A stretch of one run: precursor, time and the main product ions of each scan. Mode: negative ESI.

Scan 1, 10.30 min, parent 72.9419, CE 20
72.9419   10000, 64.4910   2683, 62.2314   2216, 53.2841   1914

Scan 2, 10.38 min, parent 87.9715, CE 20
85.1951   8447, 81.6275   10000, 75.2020   7930, 67.3073   7363, 64.1730   9492, 62.8533   9033, 54.4046   8413

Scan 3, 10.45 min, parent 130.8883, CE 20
130.8883   10000, 120.1185   174, 89.0134   364, 88.8645   145, 65.0132   181, 57.9703   131

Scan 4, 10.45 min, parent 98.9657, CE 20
81.7434   9014, 76.4706   10000, 74.9122   9691, 51.2147   10000

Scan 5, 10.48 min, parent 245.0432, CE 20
245.0432   10000, 219.9851   152, 171.0057   1500, 152.9950   5591, 152.1423   142, 78.9579   516

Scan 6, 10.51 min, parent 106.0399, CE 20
106.0400   10000, 91.6680   168, 83.1834   172, 78.2696   152, 78.2417   154, 69.7439   158, 65.0133   2153, 64.5231   153,
64.0180   983, 63.7476   156, 61.7915   159, 61.5309   161, 52.8542   146, 50.5081   156

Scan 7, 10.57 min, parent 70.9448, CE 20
70.9449   10000, 68.6715   2069, 55.7073   1587, 52.6825   1591

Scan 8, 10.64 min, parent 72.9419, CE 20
72.9419   10000, 69.9444   2006, 65.4243   2002, 64.8342   2051, 64.4230   2009, 61.4033   2524

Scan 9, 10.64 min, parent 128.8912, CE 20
128.8911   10000, 116.0050   177, 103.0169   162, 98.9603   135

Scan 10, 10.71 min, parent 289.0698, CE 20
189.0140   10000, 58.9971   7964, 56.0163   7988, 50.9265   8672

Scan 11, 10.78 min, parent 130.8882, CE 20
130.8882   10000, 89.0133   102, 65.0132   154, 57.9487   64

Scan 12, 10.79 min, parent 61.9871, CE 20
61.9872   10000

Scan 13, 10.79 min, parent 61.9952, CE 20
61.9871   10000

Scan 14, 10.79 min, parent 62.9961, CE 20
62.9962   10000

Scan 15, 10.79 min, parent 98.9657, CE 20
77.9214   10000, 73.0529   9708

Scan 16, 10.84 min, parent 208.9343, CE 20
192.2655   9287, 172.9571   9961, 127.6007   10000, 126.0451   8057, 114.5716   7563, 95.5678   8091, 83.5805   9141, 72.6910   7090,
72.2631   8281, 67.1832   7544

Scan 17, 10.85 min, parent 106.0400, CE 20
106.0400   10000, 79.0290   145, 69.9880   110, 65.0133   1858, 64.0396   97, 64.0181   1454

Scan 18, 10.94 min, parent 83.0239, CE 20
83.0239   10000, 70.9326   156, 68.0004   244, 65.8826   185

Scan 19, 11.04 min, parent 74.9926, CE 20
74.9926   10000, 68.3240   121, 59.9661   371, 59.3441   105, 54.2527   115, 50.8597   141

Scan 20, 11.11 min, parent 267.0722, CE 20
267.0724   10000, 249.0616   312, 237.0613   498, 219.0508   257, 217.1644   827, 205.0750   145, 161.0445   185, 159.0300   130,
148.0370   131, 133.8279   116, 105.0183   261, 101.0232   1104, 89.0233   403, 87.0076   1510, 82.8860   150, 75.0165   147,
75.0075   245, 71.0126   587, 59.0126   444, 52.9093   149, 50.9448   138

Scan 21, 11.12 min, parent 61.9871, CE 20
61.9952   2761, 61.9872   10000

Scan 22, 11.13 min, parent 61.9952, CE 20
61.9952   2759, 61.9872   10000

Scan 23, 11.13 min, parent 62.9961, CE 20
62.9961   10000

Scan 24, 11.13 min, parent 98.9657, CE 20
96.1859   10000, 84.2983   8382, 79.6074   9833, 72.8434   9114, 71.6387   9356, 70.6083   9490, 70.0509   8148, 69.5164   8838,
64.7283   8788, 63.6691   9548, 59.6692   7897

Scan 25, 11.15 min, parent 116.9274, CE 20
116.9275   10000, 99.9246   2356, 90.0087   139, 73.0283   275, 63.8861   74

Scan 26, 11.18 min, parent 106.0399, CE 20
106.0400   10000, 65.0133   2520, 64.0180   1174, 54.0371   157

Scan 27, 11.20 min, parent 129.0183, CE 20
122.4086   422, 85.0284   10000, 84.3256   345, 73.3041   364, 67.6910   385, 60.1183   342, 50.2778   304

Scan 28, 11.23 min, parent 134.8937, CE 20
134.8937   10000, 99.9247   289, 91.1185   93, 75.0075   286, 63.0155   80, 61.9740   98

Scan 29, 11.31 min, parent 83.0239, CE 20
83.0239   10000, 70.1329   221, 67.7193   181, 60.5965   176, 59.9712   170, 54.6269   191

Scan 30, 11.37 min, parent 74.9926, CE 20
74.9926   10000, 68.6234   111, 65.8779   115, 61.2356   104, 59.9661   220

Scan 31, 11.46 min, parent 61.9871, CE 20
61.9952   3076, 61.9872   10000

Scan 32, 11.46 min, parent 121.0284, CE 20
121.0286   10000, 93.0334   1764

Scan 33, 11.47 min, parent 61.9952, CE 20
61.9952   3120, 61.9872   10000, 60.9920   50

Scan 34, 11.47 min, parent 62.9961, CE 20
62.9962   10000

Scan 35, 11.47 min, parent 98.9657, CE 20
68.0238   9884, 60.0021   10000

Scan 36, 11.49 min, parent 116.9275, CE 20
116.9275   10000, 99.9247   2522, 73.0283   121

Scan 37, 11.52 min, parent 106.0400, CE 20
106.0400   10000, 79.0292   101, 76.9338   107, 65.0133   1880, 64.0181   1411

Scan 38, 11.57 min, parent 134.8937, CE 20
134.8937   10000, 99.9247   314, 75.0076   317

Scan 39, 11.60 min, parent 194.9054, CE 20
194.9054   10000, 176.9282   104, 176.8947   3293, 125.1010   96, 116.9277   209, 100.9945   88, 93.0501   84, 75.0076   167

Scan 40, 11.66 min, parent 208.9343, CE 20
172.9570   10000, 154.9466   5176, 136.1369   4690, 78.0433   4597, 57.0547   4004

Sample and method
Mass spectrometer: Q Exactive
Sample: method: data-dependent acquisition, negative mode, collision energy 20; run type: pooled QC; chromatography: HILIC; SeQuant ZIC- pHILIC (150 x 2.1mm,5um); material: Marine particulate matter
Data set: Homarine catabolism: Isotope-tracing metabolomics experiments for cruise TN397
